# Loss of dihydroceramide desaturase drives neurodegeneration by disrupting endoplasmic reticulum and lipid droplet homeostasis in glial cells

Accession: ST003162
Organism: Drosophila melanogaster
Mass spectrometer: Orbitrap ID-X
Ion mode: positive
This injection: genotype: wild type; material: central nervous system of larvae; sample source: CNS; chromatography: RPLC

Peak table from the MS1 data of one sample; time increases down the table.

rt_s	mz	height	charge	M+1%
834	539.374	1.5e5	1	30
834	590.481	1.2e5	1	36
834	902.468	9.1e4	1	46
834	552.197	5.9e4	1	41
834	570.458	5.1e4	-	-
834	823.604	1.2e5	1	45
835	434.855	4.8e4	-	-
835	496.421	4.2e4	-	-
837	549.488	2.1e5	1	35
837	831.499	2.0e5	1	50
837	742.538	8.5e4	1	40
837	1007.463	4.4e4	1	50
838	809.517	1.8e5	1	47
838	854.576	1.3e5	1	50
838	737.510	7.2e4	1	42
838	853.481	6.7e4	1	49
838	652.515	5.3e4	1	48
838	1029.445	4.1e4	1	52
839	696.483	3.0e5	1	50
839	610.504	1.7e5	-	-
839	582.473	1.3e5	-	-
839	780.577	1.1e5	1	58
839	752.546	8.4e4	1	62
840	638.809	5.8e4	-	-
840	583.476	5.7e4	-	-
840	611.508	6.5e4	-	-
841	636.460	9.6e4	1	37
841	462.845	9.3e4	-	-
841	788.544	8.1e4	-	-
841	616.827	7.3e4	-	-
841	456.828	5.4e4	-	-
841	632.792	4.2e4	-	-
842	789.546	4.5e4	-	-
842	253.239	4.3e4	-	-
844	792.598	1.0e5	1	54
844	612.483	9.3e4	1	41
845	730.488	4.4e4	1	48
846	730.576	1.1e5	-	-
846	810.479	5.9e4	1	48
846	1057.424	5.5e4	1	44
846	973.451	5.4e4	1	34
847	950.465	2.2e5	-	-
847	856.651	1.8e5	1	53
847	1460.068	1.6e5	-	-
847	788.591	1.5e5	-	-
847	774.575	1.2e5	1	50
847	944.450	6.6e4	1	47
847	966.432	6.4e4	1	44
847	1148.411	6.0e4	1	49
847	851.493	4.9e4	2	97
847	930.490	4.9e4	-	-
847	928.484	3.3e5	-	-
847	1104.447	5.6e4	-	-
847	817.643	8.1e4	1	49
847	753.021	7.4e4	1	25
847	1126.429	7.1e4	1	53
847	787.612	5.0e4	1	36
848	837.497	1.9e5	1	50
848	1461.072	1.6e5	1	48
848	820.507	1.2e5	1	47
848	951.469	1.1e5	1	28
848	972.448	1.1e5	-	-
848	906.502	8.7e4	1	54
848	768.494	8.1e4	1	57
848	831.659	7.8e4	1	37
848	789.594	7.6e4	1	31
848	814.490	6.9e4	-	-
848	731.579	6.0e4	-	-
848	929.487	1.7e5	-	-
848	731.572	5.9e4	-	-
848	757.482	4.2e4	1	35
849	756.478	9.4e4	-	-
849	786.609	9.0e4	-	-
849	815.494	4.8e4	-	-
849	779.554	4.1e4	-	-
850	661.482	2.4e5	1	48
850	647.466	2.0e5	1	32
850	676.518	1.8e5	1	51
850	653.518	4.8e4	-	-
850	641.385	4.6e4	1	47
851	751.619	2.8e5	1	45
851	650.493	1.7e5	-	-
851	626.414	1.6e5	-	-
851	652.515	1.5e5	-	-
851	768.554	8.9e4	-	-
851	680.546	6.0e4	1	52
851	1468.037	5.5e4	1	85
851	761.492	1.4e5	-	-
851	936.452	8.3e4	1	42
851	605.424	4.6e4	-	-
851	958.434	4.3e4	-	-
852	597.488	4.5e4	-	-
853	782.471	7.6e4	-	-
853	741.516	5.2e4	-	-
853	914.470	4.3e4	1	47
853	787.596	4.1e4	-	-
853	760.489	2.9e5	-	-
854	464.446	4.2e4	-	-
854	762.495	4.1e4	-	-
855	817.259	4.4e4	-	-
